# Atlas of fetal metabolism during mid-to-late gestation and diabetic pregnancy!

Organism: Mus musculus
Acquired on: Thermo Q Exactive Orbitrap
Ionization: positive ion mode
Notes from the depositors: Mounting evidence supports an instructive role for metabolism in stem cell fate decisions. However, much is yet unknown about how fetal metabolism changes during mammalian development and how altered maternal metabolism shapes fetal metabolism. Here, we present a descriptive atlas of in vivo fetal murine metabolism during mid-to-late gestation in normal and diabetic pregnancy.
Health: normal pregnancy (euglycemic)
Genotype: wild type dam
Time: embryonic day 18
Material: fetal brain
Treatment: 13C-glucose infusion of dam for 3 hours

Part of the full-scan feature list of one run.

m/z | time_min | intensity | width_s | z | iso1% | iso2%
564.996 | 10.70 | 2.5e4 | 27 | 1 | 31 | -
524.953 | 10.70 | 2.1e4 | 27 | - | - | -
528.939 | 10.70 | 1.9e4 | 31 | - | - | -
569.951 | 10.70 | 1.9e4 | 27 | - | - | -
213.070 | 10.70 | 1.9e4 | 14 | - | - | -
563.947 | 10.70 | 1.7e4 | 24 | - | - | -
296.096 | 10.70 | 1.7e4 | 14 | - | - | -
626.902 | 10.70 | 1.5e4 | 21 | - | - | -
604.918 | 10.70 | 1.3e4 | 21 | - | - | -
152.056 | 10.70 | 1.2e4 | 14 | - | - | -
212.049 | 10.70 | 1.1e4 | 38 | - | - | -
541.980 | 10.70 | 1.0e4 | 17 | - | - | -
655.116 | 10.70 | 8.6e3 | 17 | - | - | -
76.040 | 10.70 | 7.9e3 | 17 | - | - | -
241.085 | 10.70 | 7.5e3 | 55 | - | - | -
100.039 | 10.70 | 6.8e3 | 28 | - | - | -
210.060 | 10.75 | 1.8e5 | 21 | - | - | -
217.022 | 10.75 | 1.4e5 | 17 | - | - | -
216.019 | 10.75 | 1.2e5 | 21 | - | - | -
230.989 | 10.75 | 6.3e4 | 17 | - | - | -
212.068 | 10.75 | 6.1e4 | 21 | - | - | -
297.055 | 10.75 | 6.0e4 | 21 | - | - | -
211.064 | 10.75 | 5.3e4 | 21 | - | - | -
218.025 | 10.75 | 4.0e4 | 17 | - | - | -
236.997 | 10.75 | 3.1e4 | 27 | - | - | -
256.029 | 10.75 | 2.5e4 | 21 | - | - | -
298.059 | 10.75 | 2.4e4 | 24 | - | - | -
232.996 | 10.75 | 2.3e4 | 21 | - | - | -
243.137 | 10.75 | 2.2e4 | 103 | - | - | -
299.062 | 10.75 | 2.1e4 | 27 | - | - | -
231.992 | 10.75 | 1.8e4 | 21 | - | - | -
193.034 | 10.75 | 1.7e4 | 17 | - | - | -
278.011 | 10.75 | 1.4e4 | 31 | - | - | -
219.029 | 10.75 | 1.1e4 | 14 | - | - | -
274.039 | 10.75 | 1.1e4 | 24 | - | - | -
239.004 | 10.75 | 1.0e4 | 31 | - | - | -
238.001 | 10.75 | 1.0e4 | 20 | - | - | -
224.076 | 10.75 | 9.8e3 | 17 | - | - | -
212.177 | 10.82 | 6.6e4 | 28 | - | - | -
264.070 | 10.82 | 4.3e4 | 17 | - | - | -
606.082 | 10.82 | 4.1e4 | 17 | 1 | 46 | -
368.039 | 10.82 | 4.0e4 | 21 | - | - | -
286.052 | 10.82 | 2.2e4 | 17 | - | - | -
385.066 | 10.82 | 1.9e4 | 17 | - | - | -
390.021 | 10.82 | 1.3e4 | 14 | - | - | -
178.986 | 10.82 | 7.9e3 | 107 | - | - | -
406.144 | 10.87 | 7.7e4 | 17 | - | - | -
218.149 | 10.87 | 1.3e4 | 20 | - | - | -
528.923 | 10.87 | 1.1e4 | 21 | - | - | -
270.180 | 10.87 | 1.0e4 | 118 | - | - | -
354.005 | 10.87 | 7.5e3 | 14 | - | - | -
182.023 | 10.87 | 7.4e3 | 41 | - | - | -
330.072 | 10.93 | 2.5e4 | 140 | - | - | -
342.005 | 10.93 | 2.2e4 | 27 | - | - | -
343.008 | 10.93 | 1.9e4 | 24 | - | - | -
344.012 | 10.93 | 1.9e4 | 27 | - | - | -
189.090 | 10.93 | 1.4e4 | 24 | - | - | -
243.025 | 10.93 | 1.2e4 | 28 | - | - | -
363.987 | 10.93 | 1.1e4 | 41 | - | - | -
180.086 | 10.93 | 1.1e4 | 127 | - | - | -
260.010 | 10.93 | 9.0e3 | 87 | - | - | -
365.994 | 10.93 | 7.6e3 | 17 | - | - | -
86.060 | 10.98 | 1.8e5 | 31 | 1 | 5 | -
483.990 | 10.98 | 1.2e5 | 24 | 1 | 10 | -
322.991 | 10.98 | 3.1e4 | 34 | - | - | -
527.032 | 10.98 | 2.3e4 | 17 | - | - | -
347.022 | 10.98 | 2.2e4 | 27 | - | - | -
505.973 | 10.98 | 1.7e4 | 20 | - | - | -
208.190 | 10.98 | 1.4e4 | 307 | - | - | -
233.149 | 10.98 | 1.4e4 | 17 | - | - | -
144.138 | 10.98 | 1.2e4 | 76 | - | - | -
369.004 | 10.98 | 1.2e4 | 20 | - | - | -
240.924 | 10.98 | 1.0e4 | 108 | - | - | -
229.199 | 10.98 | 8.6e3 | 140 | - | - | -
225.015 | 10.98 | 7.7e3 | 17 | - | - | -
298.186 | 11.04 | 1.3e5 | 31 | 1 | 14 | -
505.956 | 11.04 | 3.2e4 | 24 | - | - | -
190.156 | 11.04 | 3.0e4 | 24 | - | - | -
189.168 | 11.04 | 3.0e4 | 20 | - | - | -
546.985 | 11.04 | 1.9e4 | 24 | - | - | -
189.166 | 11.04 | 1.9e4 | 17 | - | - | -
340.062 | 11.04 | 1.8e4 | 31 | - | - | -
189.148 | 11.04 | 1.5e4 | 34 | - | - | -
527.939 | 11.04 | 1.3e4 | 27 | - | - | -
192.167 | 11.04 | 6.7e3 | 24 | - | - | -
306.092 | 11.09 | 9.4e4 | 17 | - | - | -
306.074 | 11.09 | 7.9e4 | 17 | - | - | -
372.033 | 11.09 | 3.8e4 | 20 | - | - | -
328.074 | 11.09 | 3.7e4 | 17 | - | - | -
175.144 | 11.09 | 3.3e4 | 28 | - | - | -
402.225 | 11.09 | 2.0e4 | 17 | - | - | -
250.037 | 11.09 | 1.9e4 | 58 | - | - | -
328.056 | 11.09 | 1.6e4 | 14 | - | - | -
213.120 | 11.09 | 1.3e4 | 34 | - | - | -
92.071 | 11.09 | 8.1e3 | 97 | - | - | -
153.090 | 11.09 | 7.9e3 | 121 | - | - | -
104.082 | 11.09 | 6.6e3 | 27 | - | - | -
112.087 | 11.16 | 1.9e5 | 69 | - | - | -
464.079 | 11.16 | 7.6e4 | 17 | 1 | 41 | 30
344.183 | 11.16 | 6.8e4 | 24 | - | - | -
133.113 | 11.16 | 2.7e4 | 14 | - | - | -
486.061 | 11.16 | 1.7e4 | 14 | - | - | -
70.066 | 11.16 | 1.3e4 | 28 | - | - | -
134.117 | 11.16 | 9.2e3 | 24 | - | - | -
137.110 | 11.16 | 8.2e3 | 17 | - | - | -
155.079 | 11.21 | 6.0e4 | 24 | - | - | -
424.100 | 11.21 | 4.2e4 | 17 | - | - | -
136.107 | 11.21 | 3.1e4 | 17 | - | - | -
163.107 | 11.21 | 2.8e4 | 31 | - | - | -
134.094 | 11.21 | 2.3e4 | 28 | - | - | -
387.138 | 11.21 | 1.5e4 | 28 | - | - | -
177.086 | 11.21 | 8.6e3 | 21 | - | - | -
274.175 | 11.21 | 8.5e3 | 73 | - | - | -
195.059 | 11.21 | 8.4e3 | 17 | - | - | -
118.100 | 11.21 | 6.2e3 | 83 | - | - | -
128.082 | 11.21 | 5.7e3 | 31 | - | - | -
133.091 | 11.27 | 2.1e4 | 21 | - | - | -
177.060 | 11.27 | 1.9e4 | 28 | - | - | -
185.990 | 11.27 | 1.2e4 | 104 | - | - | -
275.036 | 11.27 | 8.1e3 | 14 | - | - | -
406.221 | 11.27 | 5.9e3 | 24 | - | - | -
203.006 | 11.33 | 4.2e4 | 124 | - | - | -
212.073 | 11.33 | 2.6e4 | 38 | - | - | -
340.018 | 11.33 | 2.0e4 | 17 | - | - | -
217.949 | 11.33 | 1.9e4 | 90 | - | - | -
262.906 | 11.33 | 1.3e4 | 79 | - | - | -
113.090 | 11.33 | 1.2e4 | 49 | - | - | -
133.138 | 11.33 | 1.1e4 | 17 | - | - | -
434.139 | 11.33 | 1.0e4 | 14 | - | - | -
239.931 | 11.33 | 9.7e3 | 80 | - | - | -
200.183 | 11.33 | 8.1e3 | 90 | - | - | -
110.060 | 11.33 | 4.8e3 | 17 | - | - | -
142.948 | 11.38 | 9.0e4 | 104 | - | - | -
100.112 | 11.38 | 8.3e4 | 45 | - | - | -
156.990 | 11.38 | 8.8e3 | 83 | - | - | -
186.911 | 11.38 | 6.2e3 | 14 | - | - | -
153.050 | 11.38 | 5.2e3 | 60 | - | - | -
369.248 | 11.44 | 1.2e5 | 32 | 1 | 21 | -
157.028 | 11.44 | 8.0e3 | 107 | - | - | -
341.002 | 11.50 | 1.2e5 | 24 | - | - | -
358.028 | 11.50 | 9.6e4 | 21 | - | - | -
362.984 | 11.50 | 6.4e4 | 24 | - | - | -
185.128 | 11.50 | 2.9e4 | 32 | - | - | -
406.144 | 11.50 | 1.8e4 | 17 | - | - | -
242.998 | 11.50 | 1.6e4 | 94 | - | - | -
271.226 | 11.50 | 6.6e3 | 46 | - | - | -
82.014 | 11.50 | 6.1e3 | 39 | - | - | -
598.066 | 11.56 | 9.2e4 | 21 | 1 | 29 | 19
603.022 | 11.56 | 3.6e4 | 17 | - | - | -
384.966 | 11.56 | 2.0e4 | 55 | - | - | -
405.008 | 11.56 | 2.0e4 | 17 | - | - | -
601.075 | 11.56 | 1.2e4 | 14 | - | - | -
625.004 | 11.56 | 1.2e4 | 14 | - | - | -
422.034 | 11.56 | 1.1e4 | 21 | - | - | -
227.138 | 11.56 | 5.7e3 | 24 | - | - | -
357.248 | 11.62 | 1.3e5 | 28 | 1 | 17 | -
179.128 | 11.62 | 2.6e4 | 31 | - | - | -
193.001 | 11.62 | 1.0e4 | 114 | - | - | -
212.008 | 11.62 | 9.3e3 | 32 | - | - | -
104.043 | 11.62 | 7.5e3 | 66 | - | - | -
226.179 | 11.62 | 7.3e3 | 42 | - | - | -
338.340 | 11.62 | 6.7e3 | 45 | - | - | -
215.076 | 11.62 | 6.2e3 | 42 | - | - | -
104.059 | 11.62 | 6.1e3 | 45 | - | - | -
284.196 | 11.62 | 5.9e3 | 42 | - | - | -
144.101 | 11.67 | 3.8e4 | 35 | - | - | -
161.121 | 11.67 | 2.4e4 | 25 | - | - | -
161.149 | 11.67 | 2.2e4 | 21 | - | - | -
586.992 | 11.67 | 1.8e4 | 25 | - | - | -
585.957 | 11.67 | 1.5e4 | 25 | - | - | -
218.149 | 11.67 | 1.2e4 | 35 | - | - | -
161.182 | 11.67 | 1.1e4 | 21 | - | - | -
581.002 | 11.67 | 1.0e4 | 35 | - | - | -
545.962 | 11.67 | 7.8e3 | 21 | - | - | -
205.118 | 11.67 | 7.8e3 | 39 | - | - | -
183.974 | 11.67 | 7.3e3 | 63 | - | - | -
242.906 | 11.67 | 7.2e3 | 56 | - | - | -
171.120 | 11.67 | 6.6e3 | 60 | - | - | -
265.150 | 11.67 | 6.5e3 | 14 | - | - | -
104.082 | 11.67 | 6.3e3 | 45 | - | - | -
198.097 | 11.67 | 6.0e3 | 35 | - | - | -
100.039 | 11.67 | 5.7e3 | 21 | - | - | -
372.215 | 11.73 | 1.4e5 | 21 | 1 | 16 | -
523.996 | 11.73 | 1.1e5 | 28 | 1 | 10 | -
183.110 | 11.73 | 7.6e4 | 21 | - | - | -
212.124 | 11.73 | 3.6e4 | 45 | - | - | -
205.092 | 11.73 | 2.8e4 | 25 | - | - | -
563.975 | 11.73 | 2.7e4 | 31 | - | - | -
162.125 | 11.73 | 2.5e4 | 25 | - | - | -
218.983 | 11.73 | 2.2e4 | 124 | - | - | -
188.139 | 11.73 | 2.0e4 | 24 | - | - | -
201.972 | 11.73 | 1.9e4 | 87 | - | - | -
545.978 | 11.73 | 1.9e4 | 28 | - | - | -
562.991 | 11.73 | 1.7e4 | 28 | - | - | -
281.086 | 11.73 | 1.4e4 | 21 | - | - | -
164.128 | 11.73 | 1.4e4 | 28 | - | - | -
158.922 | 11.73 | 1.2e4 | 100 | - | - | -
223.090 | 11.73 | 1.1e4 | 21 | - | - | -
244.033 | 11.73 | 8.7e3 | 73 | - | - | -
116.107 | 11.73 | 8.3e3 | 32 | - | - | -
180.903 | 11.73 | 8.2e3 | 73 | - | - | -
239.148 | 11.73 | 7.6e3 | 66 | - | - | -
216.159 | 11.73 | 7.1e3 | 70 | - | - | -
150.026 | 11.73 | 6.6e3 | 45 | - | - | -
211.169 | 11.73 | 6.4e3 | 45 | - | - | -
184.133 | 11.73 | 6.2e3 | 76 | - | - | -
118.090 | 11.73 | 6.1e3 | 45 | - | - | -
213.184 | 11.73 | 5.8e3 | 46 | - | - | -
421.320 | 11.73 | 5.4e3 | 35 | - | - | -
243.157 | 11.80 | 1.1e4 | 28 | - | - | -
643.941 | 11.80 | 7.2e3 | 21 | - | - | -
415.209 | 11.80 | 7.0e3 | 70 | - | - | -
232.117 | 11.80 | 6.6e3 | 70 | - | - | -
280.983 | 11.80 | 5.5e3 | 28 | - | - | -
220.924 | 11.85 | 2.0e4 | 87 | - | - | -
405.198 | 11.85 | 1.1e4 | 83 | - | - | -
273.959 | 11.85 | 6.9e3 | 39 | - | - | -
354.022 | 11.85 | 6.0e3 | 24 | - | - | -
230.174 | 11.85 | 5.6e3 | 42 | - | - | -
143.070 | 11.85 | 5.5e3 | 21 | - | - | -
340.027 | 11.85 | 4.7e3 | 28 | - | - | -
164.930 | 11.91 | 4.2e4 | 87 | - | - | -
212.173 | 11.91 | 1.8e4 | 28 | - | - | -
254.160 | 11.91 | 1.0e4 | 25 | - | - | -
319.160 | 11.91 | 9.5e3 | 28 | - | - | -
250.993 | 11.91 | 5.2e3 | 17 | - | - | -
120.972 | 11.97 | 3.1e4 | 70 | - | - | -
186.943 | 11.97 | 2.8e4 | 63 | - | - | -
223.954 | 11.97 | 2.1e4 | 80 | - | - | -
168.945 | 11.97 | 1.9e4 | 70 | - | - | -
162.929 | 11.97 | 1.6e4 | 83 | - | - | -
197.016 | 11.97 | 1.4e4 | 86 | - | - | -
487.211 | 11.97 | 1.4e4 | 21 | - | - | -
160.108 | 11.97 | 1.2e4 | 42 | - | - | -
219.982 | 11.97 | 9.8e3 | 86 | - | - | -
207.133 | 11.97 | 8.0e3 | 28 | - | - | -
186.911 | 11.97 | 7.4e3 | 28 | - | - | -
198.943 | 11.97 | 6.5e3 | 32 | - | - | -
325.159 | 12.02 | 9.6e4 | 28 | 1 | 13 | -
193.094 | 12.02 | 5.5e4 | 63 | - | - | -
261.120 | 12.02 | 3.1e4 | 100 | - | - | -
137.983 | 12.02 | 2.8e4 | 86 | - | - | -
347.141 | 12.02 | 2.4e4 | 28 | - | - | -
275.090 | 12.02 | 1.9e4 | 83 | - | - | -
274.056 | 12.02 | 1.7e4 | 80 | - | - | -
202.921 | 12.02 | 1.6e4 | 70 | - | - | -
203.955 | 12.02 | 1.6e4 | 60 | - | - | -
354.034 | 12.02 | 1.5e4 | 83 | - | - | -
291.067 | 12.02 | 1.2e4 | 80 | - | - | -
222.920 | 12.02 | 1.2e4 | 66 | - | - | -
203.052 | 12.02 | 1.1e4 | 56 | - | - | -
202.068 | 12.02 | 1.0e4 | 21 | - | - | -
221.016 | 12.02 | 9.5e3 | 83 | - | - | -
197.008 | 12.02 | 9.1e3 | 70 | - | - | -
165.070 | 12.02 | 8.0e3 | 70 | - | - | -
164.136 | 12.02 | 7.6e3 | 63 | - | - | -
136.949 | 12.02 | 7.3e3 | 24 | - | - | -
128.953 | 12.09 | 5.6e4 | 83 | - | - | -
122.006 | 12.09 | 3.5e4 | 80 | - | - | -
209.068 | 12.09 | 3.0e4 | 35 | - | - | -
256.058 | 12.09 | 2.4e4 | 86 | - | - | -
144.927 | 12.09 | 2.2e4 | 80 | - | - | -
163.032 | 12.09 | 1.9e4 | 80 | - | - | -
162.906 | 12.09 | 1.1e4 | 28 | - | - | -
198.000 | 12.09 | 1.0e4 | 86 | - | - | -
277.094 | 12.09 | 9.0e3 | 87 | - | - | -
226.936 | 12.09 | 7.1e3 | 49 | - | - | -
274.993 | 12.09 | 6.1e3 | 31 | - | - | -
203.150 | 12.14 | 1.2e4 | 24 | - | - | -
290.033 | 12.14 | 1.1e4 | 63 | - | - | -
212.033 | 12.14 | 9.4e3 | 86 | - | - | -
96.957 | 12.14 | 8.6e3 | 66 | - | - | -
166.974 | 12.14 | 8.4e3 | 49 | - | - | -
184.889 | 12.14 | 6.5e3 | 17 | - | - | -
216.066 | 12.20 | 1.0e4 | 104 | - | - | -
250.050 | 12.26 | 1.2e5 | 98 | 1 | 9 | 9
231.068 | 12.26 | 3.9e4 | 17 | - | - | -
84.081 | 12.26 | 3.6e4 | 14 | - | - | -
249.066 | 12.26 | 2.9e4 | 14 | - | - | -
266.078 | 12.26 | 2.4e4 | 14 | - | - | -
289.040 | 12.26 | 1.3e4 | 14 | - | - | -
445.163 | 12.26 | 1.1e4 | 48 | - | - | -
147.105 | 12.31 | 1.2e5 | 29 | - | - | -
147.159 | 12.31 | 1.1e5 | 13 | 1 | 11 | -
185.068 | 12.31 | 7.8e4 | 13 | - | - | -
251.134 | 12.31 | 6.3e4 | 16 | - | - | -
209.074 | 12.31 | 5.8e4 | 17 | - | - | -
210.108 | 12.31 | 4.1e4 | 19 | - | - | -
267.112 | 12.31 | 4.0e4 | 19 | - | - | -
289.052 | 12.31 | 3.8e4 | 17 | - | - | -
267.070 | 12.31 | 3.6e4 | 13 | - | - | -
226.085 | 12.31 | 3.5e4 | 16 | - | - | -
236.072 | 12.31 | 2.9e4 | 541 | - | - | -
212.009 | 12.31 | 2.1e4 | 39 | - | - | -
363.045 | 12.31 | 1.4e4 | 13 | - | - | -
358.122 | 12.31 | 1.0e4 | 16 | - | - | -
146.165 | 12.37 | 1.4e5 | 559 | 1 | 12 | 9
315.199 | 12.37 | 9.6e4 | 13 | - | - | -
315.186 | 12.37 | 7.4e4 | 13 | 1 | 21 | -
337.181 | 12.37 | 6.2e4 | 13 | - | - | -
340.188 | 12.37 | 4.1e4 | 16 | - | - | -
317.217 | 12.37 | 3.5e4 | 16 | - | - | -
423.181 | 12.37 | 3.4e4 | 16 | - | - | -
306.081 | 12.37 | 3.2e4 | 19 | - | - | -
147.254 | 12.37 | 2.7e4 | 26 | - | - | -
331.164 | 12.37 | 2.6e4 | 13 | - | - | -
207.091 | 12.37 | 2.3e4 | 39 | - | - | -
288.131 | 12.37 | 1.5e4 | 13 | - | - | -
285.068 | 12.37 | 1.4e4 | 13 | - | - | -
113.071 | 12.37 | 1.2e4 | 20 | - | - | -
240.170 | 12.37 | 1.0e4 | 137 | - | - | -
150.076 | 12.37 | 1.0e4 | 144 | - | - | -
157.085 | 12.37 | 9.0e3 | 99 | - | - | -
462.144 | 12.37 | 7.8e3 | 117 | - | - | -
490.163 | 12.42 | 1.8e5 | 29 | 1 | 21 | -
512.145 | 12.42 | 5.3e4 | 32 | - | - | -
212.178 | 12.42 | 4.4e4 | 36 | - | - | -
636.254 | 12.42 | 2.2e4 | 22 | - | - | -
215.102 | 12.42 | 1.6e4 | 49 | - | - | -
712.261 | 12.42 | 1.6e4 | 13 | - | - | -
225.089 | 12.42 | 1.6e4 | 33 | - | - | -
197.153 | 12.42 | 7.8e3 | 131 | - | - | -
84.081 | 12.47 | 1.4e5 | 23 | - | - | -
212.128 | 12.47 | 1.1e5 | 66 | - | - | -
147.107 | 12.47 | 1.1e5 | 22 | - | - | -
129.102 | 12.47 | 8.4e4 | 26 | - | - | -
212.080 | 12.47 | 5.2e4 | 59 | - | - | -
147.103 | 12.47 | 4.9e4 | 26 | - | - | -
260.171 | 12.47 | 3.4e4 | 26 | - | - | -
204.134 | 12.47 | 3.2e4 | 26 | - | - | -
833.207 | 12.47 | 2.3e4 | 26 | - | - | -
688.110 | 12.47 | 2.1e4 | 23 | - | - | -
112.076 | 12.47 | 2.0e4 | 36 | - | - | -
638.243 | 12.47 | 1.3e4 | 19 | - | - | -
199.131 | 12.47 | 1.2e4 | 33 | - | - | -
74.023 | 12.47 | 1.2e4 | 46 | - | - | -
274.273 | 12.47 | 1.2e4 | 69 | - | - | -
447.345 | 12.47 | 8.8e3 | 166 | - | - | -
276.070 | 12.53 | 1.9e5 | 19 | 1 | 9 | -
147.063 | 12.53 | 1.4e5 | 22 | - | - | -
79.022 | 12.53 | 1.2e5 | 686 | - | - | -
212.059 | 12.53 | 1.1e5 | 49 | - | - | -
258.060 | 12.53 | 9.4e4 | 19 | - | - | -
322.011 | 12.53 | 8.0e4 | 19 | - | - | -
679.267 | 12.53 | 7.0e4 | 22 | 1 | 32 | -
147.087 | 12.53 | 5.6e4 | 19 | - | - | -
811.221 | 12.53 | 5.2e4 | 19 | 1 | 36 | 35
326.089 | 12.53 | 3.9e4 | 16 | - | - | -
621.442 | 12.53 | 3.3e4 | 36 | - | - | -
385.243 | 12.53 | 3.0e4 | 29 | - | - | -
80.518 | 12.53 | 3.0e4 | 19 | - | - | -
935.353 | 12.53 | 2.3e4 | 13 | - | - | -
342.201 | 12.53 | 2.1e4 | 26 | - | - | -
176.033 | 12.53 | 2.1e4 | 16 | - | - | -
147.140 | 12.53 | 2.0e4 | 22 | - | - | -
146.970 | 12.53 | 1.8e4 | 29 | - | - | -
439.209 | 12.53 | 1.6e4 | 22 | - | - | -
262.049 | 12.53 | 1.6e4 | 26 | - | - | -
166.049 | 12.53 | 1.6e4 | 32 | - | - | -
264.158 | 12.53 | 1.3e4 | 104 | - | - | -
154.086 | 12.53 | 1.2e4 | 59 | - | - | -
111.007 | 12.53 | 1.2e4 | 16 | - | - | -
201.159 | 12.53 | 1.1e4 | 54 | - | - | -
147.094 | 12.58 | 1.8e5 | 33 | - | - | -
492.181 | 12.58 | 1.4e5 | 16 | 1 | 21 | -
147.133 | 12.58 | 1.4e5 | 13 | 1 | 12 | -
194.044 | 12.58 | 1.2e5 | 19 | - | - | -
286.055 | 12.58 | 1.1e5 | 19 | 1 | 11 | -
986.193 | 12.58 | 1.0e5 | 16 | 1 | 36 | -
353.118 | 12.58 | 9.6e4 | 19 | - | - | -
212.055 | 12.58 | 9.1e4 | 23 | - | - | -
147.137 | 12.58 | 7.7e4 | 26 | - | - | -
147.124 | 12.58 | 7.1e4 | 26 | - | - | -
681.099 | 12.58 | 6.6e4 | 19 | 1 | 45 | -
533.163 | 12.58 | 5.8e4 | 23 | - | - | -
73.902 | 12.58 | 5.7e4 | 19 | - | - | -
147.098 | 12.58 | 5.0e4 | 29 | - | - | -
981.238 | 12.58 | 4.8e4 | 13 | - | - | -
643.144 | 12.58 | 4.5e4 | 16 | - | - | -
130.049 | 12.58 | 4.3e4 | 26 | - | - | -
212.071 | 12.58 | 4.0e4 | 26 | - | - | -
212.136 | 12.58 | 4.0e4 | 29 | - | - | -
252.163 | 12.58 | 3.7e4 | 20 | - | - | -
876.212 | 12.58 | 3.5e4 | 16 | - | - | -
212.050 | 12.58 | 3.5e4 | 32 | - | - | -
367.133 | 12.58 | 3.4e4 | 19 | - | - | -
102.055 | 12.58 | 3.0e4 | 648 | - | - | -
212.077 | 12.58 | 2.9e4 | 52 | - | - | -
246.133 | 12.58 | 2.9e4 | 39 | - | - | -
240.049 | 12.58 | 2.8e4 | 19 | - | - | -
401.246 | 12.58 | 2.2e4 | 349 | - | - | -
498.169 | 12.58 | 1.9e4 | 16 | - | - | -
186.123 | 12.58 | 1.8e4 | 76 | - | - | -
468.242 | 12.58 | 1.7e4 | 218 | - | - | -
827.196 | 12.58 | 1.6e4 | 13 | - | - | -
211.847 | 12.58 | 1.1e4 | 63 | - | - | -
253.179 | 12.58 | 1.1e4 | 313 | - | - | -
652.231 | 12.58 | 1.0e4 | 19 | - | - | -
392.286 | 12.58 | 1.0e4 | 197 | - | - | -
287.220 | 12.58 | 9.4e3 | 115 | - | - | -
